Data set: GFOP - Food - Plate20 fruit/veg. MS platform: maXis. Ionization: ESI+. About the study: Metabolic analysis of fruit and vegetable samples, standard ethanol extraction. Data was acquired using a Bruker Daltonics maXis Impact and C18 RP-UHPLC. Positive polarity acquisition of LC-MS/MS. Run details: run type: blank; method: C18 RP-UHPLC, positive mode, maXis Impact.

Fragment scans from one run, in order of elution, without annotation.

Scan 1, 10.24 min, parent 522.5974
522.5972 (100); 190.9046 (5)

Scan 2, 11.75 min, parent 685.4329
685.4345 (100); 685.3420 (3)

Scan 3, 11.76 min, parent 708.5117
708.5146 (3); 666.4717 (3); 665.4630 (10); 664.4585 (42)
663.4542 (99); 609.3984 (11); 608.3946 (44); 607.3918 (100)
553.3372 (7); 552.3345 (20); 551.3286 (80); 497.2661 (5)
496.2734 (20); 496.2190 (3); 495.2676 (59); 439.2041 (9)

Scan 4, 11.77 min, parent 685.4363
685.4358 (100); 685.3149 (1); 685.2191 (1)

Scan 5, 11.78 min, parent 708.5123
708.5153 (4); 666.4797 (3); 665.4607 (8); 664.4595 (44)
663.4541 (100); 609.3967 (5); 608.3952 (48); 607.3909 (99)
553.3338 (6); 552.3360 (43); 551.3304 (83); 497.2720 (4)
496.2747 (16); 495.2664 (69); 439.2068 (15)

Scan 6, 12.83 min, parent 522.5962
522.5974 (100); 381.3234 (3)
